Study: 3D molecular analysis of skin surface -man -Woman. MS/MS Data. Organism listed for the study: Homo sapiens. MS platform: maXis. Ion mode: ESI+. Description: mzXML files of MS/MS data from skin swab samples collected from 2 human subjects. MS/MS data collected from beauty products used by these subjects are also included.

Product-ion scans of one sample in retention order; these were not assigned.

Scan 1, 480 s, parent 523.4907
#Peak m/z	Relative intensity
154.9644	20.8
158.9602	20.3
162.9028	17.8
165.9234	23.3
205.1129	20.3
215.7918	16.3
217.1003	28.7
239.9342	22.8
241.9231	15.8
245.1337	17.8
292.2321	18.3
299.9835	24.8
302.9372	22.8
306.8945	20.3
313.9723	29.2
320.8774	19.8
347.1157	19.8
383.2957	15.8
456.8283	15.8
466.3439	17.3
468.7962	19.8
488.3387	23.3
498.5085	15.8
500.2960	26.7
503.7242	24.8
516.2559	15.8
521.3420	100.0
521.3953	20.3

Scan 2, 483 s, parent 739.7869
#Peak m/z	Relative intensity
129.0544	10.3
145.1147	8.3
226.9516	10.1
252.8761	11.2
272.9754	10.1
309.1854	8.5
310.9828	9.0
320.6676	10.6
350.0357	13.3
362.9509	8.1
363.2428	8.1
371.0238	8.3
378.3336	8.5
381.2988	100.0
382.2947	13.5
404.2876	9.9
441.3502	8.5
450.9321	11.0
565.2939	9.4
600.9893	10.1
633.4135	9.4
646.2675	9.4
671.9451	10.1
714.4036	8.1
714.7759	8.1
717.9818	18.0
736.4877	9.0
737.4438	12.1

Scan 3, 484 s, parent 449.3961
#Peak m/z	Relative intensity
125.0313	33.6
177.0636	39.8
187.1122	53.1
223.8882	4.4
226.0323	20.3
226.9699	32.7
314.9074	13.3
314.9886	20.3
315.0486	9.7
315.2076	11.5
319.2191	38.9
328.2548	29.2
349.7342	23.9
365.2288	4.4
380.0772	13.3
381.2958	100.0
382.2964	72.6
385.8516	24.8
403.9076	32.7
413.2785	26.5
415.2669	41.6
422.4460	12.4
431.8505	35.4
433.2616	6.2
447.2989	37.2
447.3479	30.1

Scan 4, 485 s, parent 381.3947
#Peak m/z	Relative intensity
149.0115	50.0
206.0273	9.3
242.8527	18.5
244.9346	33.3
249.0324	9.3
284.8376	81.5
284.8779	11.1
313.9832	63.0
317.8840	46.3
324.8321	90.8
337.9359	100.0
338.9499	42.6
349.0129	70.4
363.9639	63.0
379.1586	61.1
379.2827	77.8
379.3253	72.2

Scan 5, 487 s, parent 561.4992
#Peak m/z	Relative intensity
128.8873	39.2
145.0956	41.2
202.9843	36.3
281.2926	43.1
311.1234	35.3
311.2849	41.2
321.2381	42.1
331.2104	33.3
337.2816	40.2
359.2948	39.2
365.2595	37.3
371.1736	27.5
444.8603	44.1
489.2367	30.4
491.2192	28.4
491.3250	35.3
513.6241	47.1
543.9606	27.5
546.3299	60.8
553.6605	44.1
558.8694	48.1
559.2740	30.4
559.3704	100.0
559.4576	47.1
559.8953	54.9
561.4909	31.4

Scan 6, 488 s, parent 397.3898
#Peak m/z	Relative intensity
150.9487	79.0
176.0221	66.7
191.0658	56.1
203.1856	28.1
223.0659	100.0
259.8914	57.9
313.1834	63.2
337.2341	43.9
348.2031	70.2
353.1100	66.7
356.1488	84.2
394.1505	40.3
394.8777	29.8
395.1936	50.9
395.3523	70.2

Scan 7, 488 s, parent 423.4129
#Peak m/z	Relative intensity
82.9357	49.0
150.0407	90.2
220.9403	92.1
241.0885	80.4
319.9734	88.2
326.7607	86.3
333.7573	41.2
339.9948	21.6
353.2597	78.4
354.2701	54.9
356.9077	100.0
374.8976	76.5
417.1141	90.2
421.1673	76.5
421.3510	86.3

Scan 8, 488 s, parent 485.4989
#Peak m/z	Relative intensity
129.0545	86.3
215.1262	81.8
325.8154	59.1
329.9406	90.9
337.3072	95.4
352.8110	52.2
353.2372	65.9
355.0269	95.4
355.4019	11.4
376.8260	100.0
417.1710	72.7
442.3376	86.3
443.2671	77.2
450.7803	81.8
482.2861	68.2
483.2654	61.3
483.3718	68.2
483.4491	68.2

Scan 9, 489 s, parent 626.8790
#Peak m/z	Relative intensity
189.0714	81.7
241.0481	45.1
265.9586	54.9
289.9238	59.1
339.7267	64.8
349.1613	56.3
353.2406	45.1
354.2285	67.6
377.4091	56.3
391.7796	63.4
422.3355	60.6
493.8814	62.0
560.8698	54.9
583.8748	50.7
584.0431	60.6
604.4379	69.0
611.3204	42.2
620.5992	64.8
621.4321	54.9
623.7258	62.0
624.4042	71.8
624.7300	54.9
625.0682	100.0
625.2997	69.0

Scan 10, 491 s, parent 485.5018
#Peak m/z	Relative intensity
126.0901	61.4
127.1513	57.1
128.9457	55.7
195.1963	68.5
206.9032	45.7
215.1256	44.3
249.7781	41.4
287.1620	58.5
303.0060	71.4
306.1869	62.9
311.2945	70.0
312.2924	100.0
371.1113	42.8
372.9035	44.3
373.9070	47.1
374.9003	70.0
375.2047	62.9
420.7498	47.1
430.0612	44.3
437.9659	57.1
438.3824	45.7
443.2660	80.0
447.8102	67.1
455.9011	44.3
462.3558	54.3
479.0742	68.5
482.3423	54.3
483.3580	50.0

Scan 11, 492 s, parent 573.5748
#Peak m/z	Relative intensity
214.2074	72.1
274.1201	80.4
285.8217	83.6
288.7760	59.0
292.2317	50.8
294.9830	55.8
332.1663	55.8
353.2326	50.8
380.2821	78.7
385.2024	54.1
421.1540	65.6
432.0731	59.0
445.2748	44.3
469.9422	78.7
485.3309	91.8
490.7154	44.3
528.2637	57.4
537.8417	52.5
539.8231	67.2
553.6919	65.6
554.0197	100.0
569.9290	63.9
570.3043	44.3
570.8937	57.4
571.2770	86.9
571.3490	54.1
571.3929	78.7
571.8639	73.8

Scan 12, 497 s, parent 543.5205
#Peak m/z	Relative intensity
135.0073	32.3
200.9424	21.5
207.1037	34.6
256.7667	20.8
265.1943	33.1
270.9768	26.9
284.9547	26.1
331.2208	27.7
336.9231	25.4
373.1575	26.1
383.1241	36.1
431.0277	40.0
459.9549	25.4
473.3217	23.8
474.9854	33.1
479.3360	28.5
495.9572	39.2
503.3445	30.8
507.3118	33.8
509.6808	25.4
514.4037	31.5
517.4136	37.7
522.6543	36.1
523.9996	100.0
524.3295	45.4
524.6896	59.2
540.0271	28.5
541.2901	32.3

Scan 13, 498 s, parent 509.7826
#Peak m/z	Relative intensity
135.0004	33.3
199.1245	37.2
210.1125	35.3
244.1408	33.3
267.1030	41.9
290.2422	37.2
315.2214	39.1
371.1538	34.3
375.8914	45.7
391.3030	35.3
447.3139	46.7
448.3075	44.8
449.7157	52.4
451.3417	39.1
455.4215	49.5
473.3195	41.0
502.6539	51.4
507.0519	58.1
507.3243	100.0
507.3587	34.3
507.3906	34.3
507.6525	51.4
508.0067	42.9
508.1233	50.5

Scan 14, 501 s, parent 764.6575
#Peak m/z	Relative intensity
149.9235	18.1
200.9565	19.1
227.1973	25.1
291.2430	22.3
335.8939	27.0
353.2937	35.4
354.2845	21.9
366.1607	21.9
398.2489	22.3
510.2379	20.0
527.9579	21.4
528.9688	20.0
668.6888	43.3
694.8246	20.9
718.3118	27.0
728.9093	22.3
730.4705	100.0
730.9774	49.3
731.4776	40.5
731.6031	19.5
731.9799	29.8
740.9269	25.6
745.5865	19.5
746.2930	19.5
747.5002	25.1
748.9588	20.5
761.4408	21.9
762.0624	21.4

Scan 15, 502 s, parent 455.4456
#Peak m/z	Relative intensity
97.1036	41.1
100.9625	64.4
126.0454	79.4
127.1469	60.2
141.1606	58.9
187.1064	41.1
232.8400	37.0
243.1468	37.0
273.0638	52.1
305.1677	50.7
358.0204	52.1
385.3118	17.8
387.2358	58.9
389.9618	45.2
412.2269	43.8
415.2015	84.9
418.6955	50.7
448.2398	54.8
452.3141	100.0
453.0931	27.4
453.2075	50.7
453.3303	56.1
453.8007	43.8

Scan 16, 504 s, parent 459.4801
#Peak m/z	Relative intensity
112.0933	8.2
117.0941	91.8
127.1446	47.5
141.0921	57.4
154.9964	100.0
187.0983	88.5
197.2414	54.1
255.2842	90.2
268.9564	50.8
308.8807	34.4
344.9243	41.0
374.8042	88.5
390.1701	62.3
391.2005	54.1
392.9143	75.4
393.2101	57.4
403.3195	65.6
456.3220	44.3
457.2745	54.1
457.3128	54.1
457.3469	54.1

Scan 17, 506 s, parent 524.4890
#Peak m/z	Relative intensity
117.0921	100.0
121.0981	57.7
135.0144	46.6
136.1218	71.1
153.9976	35.6
184.8898	34.4
195.1411	47.8
228.1673	52.2
245.1837	42.2
252.8713	43.3
311.3023	41.1
354.7307	43.3
456.8286	40.0
466.8083	35.6
480.1734	33.3
495.2845	35.6
497.8294	34.4
507.1018	50.0
521.3230	37.8
521.8774	32.2
522.3160	42.2
522.3820	41.1
522.7823	41.1

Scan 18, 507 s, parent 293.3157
#Peak m/z	Relative intensity
79.0698	4.5
102.0974	17.9
158.9678	20.3
160.1336	100.0
160.1919	4.1
161.1351	13.7
169.0832	12.0
179.8679	13.7
204.1823	12.0
232.8158	14.1
273.2131	13.7
291.1721	16.1

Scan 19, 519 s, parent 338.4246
#Peak m/z	Relative intensity
196.0676	70.9
210.2453	76.4
212.2014	81.8
254.2429	81.8
257.1559	58.2
258.8625	58.2
268.2620	87.3
292.3647	100.0
293.2295	61.8
304.3101	83.7
321.3179	85.5
322.3335	92.7
333.0376	40.0

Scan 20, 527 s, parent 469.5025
#Peak m/z	Relative intensity
129.0566	54.9
139.1703	49.3
200.9499	63.4
226.9450	57.8
249.8099	8.5
264.9159	36.6
265.9709	60.6
271.7210	33.8
309.1678	36.6
348.2213	57.8
348.8788	42.2
380.0228	67.6
404.8317	67.6
416.2770	19.7
416.8130	22.5
426.3892	33.8
433.7420	64.8
440.7442	26.8
465.3304	14.1
467.2509	100.0
467.3240	69.0
467.3717	56.3
467.5176	16.9

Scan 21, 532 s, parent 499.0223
#Peak m/z	Relative intensity
109.0993	29.6
158.9621	25.3
226.9512	66.2
257.0796	21.8
271.1017	28.9
286.7112	33.1
294.9325	25.3
303.2389	27.5
337.7824	22.5
343.0799	29.6
362.9316	47.9
366.0052	24.6
366.2641	21.1
388.8907	21.8
430.8673	31.7
430.9173	100.0
431.9129	21.1
434.8414	25.3
439.1796	21.8
461.2325	28.2
464.2799	31.0
465.8289	32.4
481.2686	33.8
497.2216	22.5
497.2554	25.3
497.2810	25.3
497.3148	26.7
497.3636	24.6

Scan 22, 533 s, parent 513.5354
#Peak m/z	Relative intensity
135.0030	29.8
148.9169	23.2
173.0833	31.1
219.8033	27.2
226.9528	100.0
243.9487	26.5
259.1864	21.2
270.9774	21.2
294.9498	22.5
306.8915	25.2
308.9025	35.1
310.0156	29.1
311.1236	24.5
332.0839	22.5
350.6544	24.5
355.3234	24.5
385.2270	31.8
386.4543	26.5
400.0028	31.1
453.7638	27.8
457.3609	29.1
494.3909	21.9
510.8554	29.1
511.2554	23.8
511.3195	34.4
511.3652	34.4
511.3948	39.1
511.8179	29.8

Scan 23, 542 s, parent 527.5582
#Peak m/z	Relative intensity
134.0587	48.5
216.9242	31.7
217.1089	28.7
220.0033	56.4
226.9527	48.5
249.9229	42.6
270.9669	29.7
271.1864	35.7
287.1521	34.7
289.9303	62.4
299.8281	48.5
320.8667	37.6
348.9900	47.5
375.1840	38.6
376.1999	40.6
388.1213	43.6
395.8145	32.7
448.8341	30.7
477.4732	43.6
478.3257	32.7
494.8409	38.6
500.2065	31.7
501.5826	51.5
524.5891	36.6
524.7394	28.7
525.2914	100.0
525.4188	53.5
525.9115	33.7

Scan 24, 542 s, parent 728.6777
#Peak m/z	Relative intensity
158.9651	29.8
203.1852	32.3
226.9502	100.0
249.1057	29.8
270.9749	63.7
271.0652	33.0
362.9163	33.0
419.9056	29.0
475.1196	37.9
504.4519	30.6
524.8078	33.0
658.4582	37.9
661.1772	34.7
661.5200	29.8
679.3399	39.5
681.3432	42.7
682.3507	49.2
702.8591	30.6
703.2360	39.5
711.4117	35.5
711.7089	33.0
713.1960	37.9
716.8458	43.5
725.4882	36.3
725.8234	33.9
725.8663	39.5
726.1812	41.9
726.4962	30.6

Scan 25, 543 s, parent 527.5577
#Peak m/z	Relative intensity
91.9755	25.9
221.0788	27.2
225.1146	22.2
226.9662	40.7
247.1187	45.7
257.0917	48.2
281.9464	51.9
304.9765	37.0
320.8702	35.8
322.8585	48.2
340.1664	44.4
345.0166	56.8
363.1891	51.9
371.1650	34.6
394.8767	46.9
411.8795	21.0
417.3814	24.7
422.8707	58.0
454.1821	24.7
462.2361	35.8
469.3733	51.9
476.2738	39.5
483.1724	27.2
508.4414	39.5
509.0293	34.6
525.2915	100.0
525.4095	40.7
525.6467	42.0

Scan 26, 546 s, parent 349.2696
#Peak m/z	Relative intensity
110.9043	54.4
174.8620	64.9
181.0840	35.1
231.8062	54.4
238.9183	56.1
247.1691	40.3
277.8756	87.7
284.8173	61.4
290.1577	42.1
336.2444	100.0

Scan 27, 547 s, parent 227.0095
#Peak m/z	Relative intensity
80.8774	45.3
120.0776	40.7
121.0892	55.8
130.8939	11.6
143.9567	65.1
147.9504	44.2
148.0994	10.5
158.9619	100.0
182.0812	59.3
182.2369	46.5
183.0872	32.6
186.9813	57.0
189.0821	68.6
196.1093	54.6
197.0997	34.9
225.1176	24.4
225.1415	31.4

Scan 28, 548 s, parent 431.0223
#Peak m/z	Relative intensity
90.9783	23.6
158.9652	21.6
226.9539	100.0
228.9551	7.4
236.9722	6.5
261.1177	12.2
294.1260	9.4
294.9335	24.1
311.2913	14.9
361.8444	7.2
362.9286	44.2
362.9665	6.0
363.1627	6.5
363.6596	4.2
363.9385	10.7
364.9166	10.2
372.1625	7.9
383.2097	5.2
388.8978	13.6
397.2369	10.4
427.4124	13.1
428.2255	12.4
428.2932	12.4
428.3755	8.7
429.1666	6.9
429.1995	6.9
429.2779	7.9
429.3131	19.1

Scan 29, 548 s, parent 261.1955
#Peak m/z	Relative intensity
84.1047	69.9
90.9764	42.5
134.0864	41.1
134.9240	57.5
194.1498	68.5
195.1019	38.4
205.9199	35.6
217.2496	27.4
227.8335	32.9
259.1148	100.0
259.1857	46.6

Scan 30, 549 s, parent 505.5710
#Peak m/z	Relative intensity
111.1182	28.1
113.1323	26.0
125.1336	39.7
175.1349	25.3
197.2287	30.8
200.9511	28.8
253.0660	32.9
255.2676	100.0
256.2735	25.3
258.2740	27.4
265.9760	31.5
273.1661	24.0
299.9974	30.8
313.3052	96.6
314.3074	58.2
352.9528	28.1
363.9181	25.3
389.1809	28.1
389.3693	28.1
393.8856	25.3
414.7765	25.3
421.2527	22.6
437.2467	22.6
450.8012	27.4
502.3321	21.2
503.2780	24.7
503.8227	22.6
503.8539	24.7

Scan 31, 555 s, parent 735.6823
#Peak m/z	Relative intensity
135.0459	37.9
180.0595	40.5
209.0920	39.7
209.1151	35.3
227.0261	100.0
259.0213	34.5
261.0495	47.4
271.0751	42.2
281.2449	37.1
293.0402	37.1
431.0610	38.8
509.0707	40.5
563.5692	37.9
623.6779	36.2
639.0640	37.1
685.2108	49.1
698.6746	37.1
698.8008	46.6
700.0376	35.3
707.2062	41.4
711.7224	42.2
723.7233	40.5
730.0006	39.7
731.7616	63.8
732.0991	62.9
733.2195	37.1
733.5106	47.4
733.7707	44.8

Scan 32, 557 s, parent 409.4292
#Peak m/z	Relative intensity
135.0370	68.1
212.9109	10.2
221.2100	62.5
233.8513	31.8
251.0068	51.1
271.0209	51.1
273.9912	19.3
275.2245	30.7
287.1494	36.3
292.2363	65.9
343.0740	34.1
361.3375	38.6
371.2198	56.8
379.9738	35.2
384.0848	36.3
384.6934	32.9
386.7921	21.6
404.4112	29.5
405.3321	43.2
407.0486	40.9
407.2574	100.0
407.3176	43.2
407.3859	36.3

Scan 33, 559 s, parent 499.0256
#Peak m/z	Relative intensity
158.9640	11.3
173.0882	9.2
186.9188	10.1
190.9858	14.8
221.2210	12.2
226.9516	100.0
227.9477	8.2
229.2895	9.4
264.9352	10.6
270.9769	10.4
294.9335	7.3
295.9717	7.8
318.9771	8.9
331.1484	6.4
362.9240	33.6
381.3153	8.5
383.2332	13.2
386.9425	7.5
388.8548	9.2
430.9047	10.8
432.0942	6.1
464.2363	10.8
479.2272	8.0
496.2944	7.8
496.3472	10.6
496.8261	10.8
497.2588	9.6
497.3762	5.6

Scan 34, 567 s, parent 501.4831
#Peak m/z	Relative intensity
158.8552	32.0
158.9626	61.2
169.7904	22.5
178.9939	29.8
194.9802	23.6
226.9521	98.8
227.9541	23.6
248.1370	18.0
300.9946	22.5
343.3935	44.9
346.2717	18.5
362.2430	19.1
362.9262	87.0
363.9324	40.4
419.9313	25.3
430.9139	100.0
431.0536	20.2
433.1133	32.0
433.1961	21.3
435.2111	19.1
440.2899	19.7
455.3505	21.3
456.8377	28.6
456.9441	23.0
457.8292	23.0
498.2519	25.3
498.3985	18.5
499.3604	21.3

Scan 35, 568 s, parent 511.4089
#Peak m/z	Relative intensity
115.9197	36.1
142.9374	100.0
144.9352	33.1
152.1736	28.6
226.9514	26.3
227.9573	33.1
240.9652	28.6
242.0103	28.6
242.9259	53.4
269.9533	23.3
309.9806	26.3
311.9279	32.3
315.0032	27.8
339.2764	20.3
369.8277	3.8
378.7833	14.3
386.2158	36.8
447.8959	14.3
463.1149	21.8
472.2326	26.3
473.9291	29.3
478.8451	32.3
504.1496	9.0
508.3150	37.6
508.8086	39.8
509.3264	27.1
509.3669	28.6

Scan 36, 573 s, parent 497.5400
#Peak m/z	Relative intensity
90.9785	13.4
158.0135	12.1
158.1011	7.3
158.9615	17.7
187.0578	9.7
216.8104	9.7
226.8274	8.9
226.9510	100.0
227.9504	11.8
228.9585	16.1
271.3114	6.2
294.9418	11.8
296.9965	7.3
348.8977	10.8
362.8752	7.3
362.9261	31.7
409.1391	8.3
411.0732	11.0
428.1292	11.0
429.9715	8.3
457.1222	5.9
459.9598	9.1
476.2574	11.0
478.4745	4.3
494.8286	12.6
495.2350	7.3
495.2904	19.6
495.3952	8.1

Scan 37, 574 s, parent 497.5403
#Peak m/z	Relative intensity
90.9746	6.8
114.8635	6.9
124.0785	3.7
135.0027	8.0
150.0185	6.8
158.9642	8.2
181.1347	4.0
213.2593	5.5
226.9496	100.0
270.3189	5.9
270.9834	6.6
294.9389	11.6
362.9230	25.3
363.0036	7.9
363.9219	4.0
397.0309	6.8
406.2379	3.7
430.8997	4.9
455.3196	6.2
476.9648	4.2
494.2261	4.0
494.3190	6.5
494.8456	5.1
495.0226	6.8
495.2526	11.2
495.3104	7.2
495.3636	4.5
495.5673	5.4

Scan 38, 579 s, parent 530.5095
#Peak m/z	Relative intensity
110.9733	49.2
120.9885	67.1
158.9626	62.7
218.9068	47.7
226.9502	100.0
229.0243	58.2
256.9579	52.2
268.9662	58.2
271.0783	62.7
352.9075	59.7
362.9221	52.2
394.8848	50.7
459.8993	55.2
461.2059	47.7
464.8665	79.1
493.2179	47.7
497.3094	53.7
498.3038	65.6
509.3976	41.8
518.9534	85.0
519.1121	50.7
527.2219	56.7
527.2950	80.6
527.4281	43.3
528.2509	70.1

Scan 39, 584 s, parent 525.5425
#Peak m/z	Relative intensity
153.0900	30.7
227.0952	43.6
233.0678	33.7
295.1540	31.7
298.3450	37.6
320.8631	34.7
321.9474	48.5
323.9713	60.4
357.2641	49.5
388.8454	42.6
388.9722	44.6
393.0285	40.6
410.4996	28.7
431.7341	46.5
451.3718	44.6
459.8863	39.6
465.2010	37.6
480.2422	31.7
481.0710	32.7
486.4187	30.7
488.0437	48.5
495.1064	51.5
513.0730	32.7
522.1809	35.7
523.2773	47.5
523.4013	30.7
523.5924	100.0
523.8463	49.5

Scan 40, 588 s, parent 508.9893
#Peak m/z	Relative intensity
83.0827	32.1
130.9900	48.1
155.0763	38.7
216.9192	23.6
226.9671	46.2
241.8155	17.0
270.9744	21.7
296.1233	40.6
389.2524	36.8
505.3479	22.6
507.0670	46.2
507.2090	50.0
507.3253	100.0
507.4098	43.4

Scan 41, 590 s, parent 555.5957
#Peak m/z	Relative intensity
129.9829	92.0
214.0040	51.6
226.9498	100.0
230.9256	71.0
242.9244	54.9
265.9664	62.9
274.1108	35.5
287.1559	56.5
352.8706	59.7
360.0267	40.3
406.9525	46.8
415.9079	59.7
417.9596	41.9
420.8895	37.1
444.9273	58.1
465.2319	35.5
470.2840	54.9
490.3109	67.7
508.2764	62.9
552.3595	35.5
552.4717	62.9
552.6307	61.3
552.7009	21.0
553.2156	41.9
553.2671	45.2
553.3701	87.1
553.6884	37.1

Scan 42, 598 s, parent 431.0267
#Peak m/z	Relative intensity
91.0923	3.7
158.9618	16.4
202.2506	4.7
218.2452	12.3
226.7658	5.7
226.7868	6.8
226.9516	100.0
227.2185	4.1
227.9569	13.5
228.9583	15.8
231.0223	5.5
276.8020	7.6
292.9605	6.1
294.9379	24.8
303.0654	7.4
329.6766	3.9
361.1412	4.7
362.9258	96.5
363.1573	8.4
363.9447	9.2
396.8766	8.4
407.2013	6.6
428.2319	10.9
428.3019	3.9
428.3884	7.8
428.8333	5.1
429.2083	7.6
429.3145	16.6

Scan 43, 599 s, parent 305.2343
#Peak m/z	Relative intensity
128.0033	24.4
201.0695	71.1
232.0941	97.7
239.8357	97.7
263.8968	97.7
279.0643	51.1
302.9615	95.6
303.0966	64.4
303.1486	100.0
305.2376	80.0

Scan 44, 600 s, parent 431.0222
#Peak m/z	Relative intensity
145.8155	4.2
158.9639	6.8
165.9825	2.1
175.1073	5.6
193.1313	4.6
226.9501	100.0
227.9536	6.3
228.1103	1.5
237.8801	3.8
252.8667	2.9
281.0023	2.4
294.9384	6.0
298.9852	5.3
314.9641	4.7
362.9367	11.1
428.4422	7.0
429.1426	2.0
429.1736	5.2
429.2770	5.9
429.3160	20.5
429.5219	1.3

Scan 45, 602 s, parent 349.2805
#Peak m/z	Relative intensity
197.9781	73.8
303.1938	90.5
307.2574	100.0
347.1791	78.6

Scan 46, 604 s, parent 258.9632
#Peak m/z	Relative intensity
230.8019	35.5
257.1037	100.0

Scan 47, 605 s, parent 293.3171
#Peak m/z	Relative intensity
98.1123	12.0
102.0935	10.1
114.0081	18.1
142.1888	11.6
158.9615	26.4
159.0483	5.4
160.1328	100.0
161.0898	5.8
223.0987	17.0
226.9488	11.6
245.9853	2.2
273.2059	13.4
291.1384	10.9

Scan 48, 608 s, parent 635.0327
#Peak m/z	Relative intensity
158.9665	17.0
216.9245	9.5
226.8917	8.8
226.9512	100.0
228.9614	12.5
260.9123	9.7
272.2198	13.1
362.9273	15.7
430.9120	44.3
498.8998	49.0
499.8934	11.0
554.5032	13.5
566.8907	17.8
566.9604	9.7
587.2453	10.1
598.3875	12.3
600.4335	17.0
602.4146	12.9
606.8913	10.5
609.4232	9.0
611.3207	10.3
618.5985	14.2
632.4924	19.1
632.7227	11.2
632.9504	38.3
633.0030	9.5
633.2821	9.5
633.4584	21.1
